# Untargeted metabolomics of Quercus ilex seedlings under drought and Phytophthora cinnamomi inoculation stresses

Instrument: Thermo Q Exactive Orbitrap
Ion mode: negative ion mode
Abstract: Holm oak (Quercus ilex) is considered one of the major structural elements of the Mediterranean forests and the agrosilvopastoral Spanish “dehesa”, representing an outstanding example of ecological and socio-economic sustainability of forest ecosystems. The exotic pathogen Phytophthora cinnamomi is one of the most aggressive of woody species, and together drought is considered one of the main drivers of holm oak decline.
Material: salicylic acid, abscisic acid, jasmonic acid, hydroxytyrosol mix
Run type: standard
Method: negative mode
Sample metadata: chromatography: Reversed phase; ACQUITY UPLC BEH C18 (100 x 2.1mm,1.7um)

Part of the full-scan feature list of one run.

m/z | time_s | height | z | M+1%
376.875 | 802 | 1.3e5 | - | -
268.894 | 802 | 1.1e5 | - | -
197.895 | 803 | 6.3e5 | - | -
532.841 | 803 | 4.3e5 | - | -
177.957 | 803 | 4.2e5 | - | -
330.879 | 803 | 3.3e5 | - | -
487.776 | 803 | 3.1e5 | - | -
191.020 | 803 | 2.8e5 | - | -
210.910 | 803 | 2.7e5 | - | -
97.424 | 803 | 2.7e5 | - | -
371.850 | 803 | 2.7e5 | - | -
203.889 | 803 | 2.6e5 | - | -
138.970 | 803 | 2.5e5 | - | -
362.888 | 803 | 2.1e5 | - | -
194.954 | 803 | 2.0e5 | - | -
255.860 | 803 | 1.9e5 | - | -
462.799 | 803 | 1.6e5 | - | -
607.734 | 803 | 1.5e5 | - | -
325.853 | 803 | 1.2e5 | - | -
269.893 | 803 | 9.7e4 | - | -
294.871 | 804 | 7.3e5 | - | -
275.853 | 804 | 2.2e5 | - | -
159.899 | 804 | 2.1e5 | - | -
193.060 | 804 | 1.7e5 | - | -
282.921 | 804 | 1.7e5 | - | -
454.810 | 804 | 1.6e5 | - | -
396.811 | 804 | 1.6e5 | - | -
128.967 | 804 | 1.6e5 | - | -
271.929 | 804 | 1.4e5 | - | -
156.962 | 804 | 8.4e4 | - | -
270.889 | 805 | 8.5e5 | - | -
277.033 | 805 | 6.4e5 | - | -
346.843 | 805 | 4.5e5 | - | -
289.033 | 805 | 3.8e5 | - | -
336.840 | 805 | 3.6e5 | - | -
383.832 | 805 | 3.4e5 | - | -
193.952 | 805 | 3.4e5 | - | -
510.859 | 805 | 2.6e5 | - | -
377.861 | 805 | 2.6e5 | - | -
152.904 | 805 | 2.3e5 | - | -
